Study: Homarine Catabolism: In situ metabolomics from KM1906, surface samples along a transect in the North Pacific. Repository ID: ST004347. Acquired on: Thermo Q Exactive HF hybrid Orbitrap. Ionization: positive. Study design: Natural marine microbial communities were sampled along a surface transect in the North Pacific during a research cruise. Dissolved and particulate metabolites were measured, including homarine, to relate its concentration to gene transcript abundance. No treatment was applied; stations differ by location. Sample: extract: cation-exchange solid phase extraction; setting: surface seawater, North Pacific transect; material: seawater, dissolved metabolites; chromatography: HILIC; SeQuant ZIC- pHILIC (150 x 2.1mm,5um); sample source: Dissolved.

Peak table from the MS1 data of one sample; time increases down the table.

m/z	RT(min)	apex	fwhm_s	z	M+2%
517.904	16.94	1.8e4	132	-	-
157.122	16.94	1.7e4	8	-	-
503.864	16.95	1.7e4	14	-	-
395.919	16.97	5.7e4	173	-	-
100.051	16.97	1.6e4	13	-	-
179.064	17.00	1.9e4	47	-	-
318.938	17.02	5.3e4	153	-	-
362.928	17.03	3.1e4	107	-	-
172.097	17.03	1.7e4	15	-	-
101.035	17.06	2.1e4	56	-	-
170.117	17.06	1.7e4	8	-	-
421.873	17.06	1.6e4	48	-	-
164.930	17.08	3.9e4	55	-	-
124.041	17.08	2.2e4	29	-	-
228.105	17.08	1.8e4	35	-	-
77.039	17.10	4.2e4	41	-	-
344.892	17.10	2.4e4	118	-	-
312.987	17.10	1.6e4	36	-	-
591.922	17.11	1.7e4	11	-	-
317.942	17.11	1.6e4	27	-	-
383.876	17.13	2.0e4	68	-	-
460.854	17.13	1.7e4	16	-	-
402.884	17.14	3.6e4	40	-	-
210.196	17.14	1.7e4	67	-	-
178.123	17.14	1.6e4	104	-	-
122.006	17.16	3.2e4	157	-	-
479.863	17.16	2.5e4	82	-	-
229.199	17.16	1.8e4	80	-	-
174.112	17.17	1.9e4	44	-	-
482.836	17.20	2.1e4	111	-	-
200.201	17.20	1.6e4	19	-	-
250.051	17.22	2.7e4	32	-	-
480.860	17.22	1.9e4	30	-	-
214.984	17.22	1.7e4	67	-	-
128.107	17.25	2.6e4	35	-	-
404.859	17.25	2.1e4	78	-	-
384.403	17.28	1.8e4	33	-	-
164.971	17.30	1.7e4	54	-	-
364.866	17.31	1.6e4	12	-	-
208.127	17.31	1.6e4	50	-	-
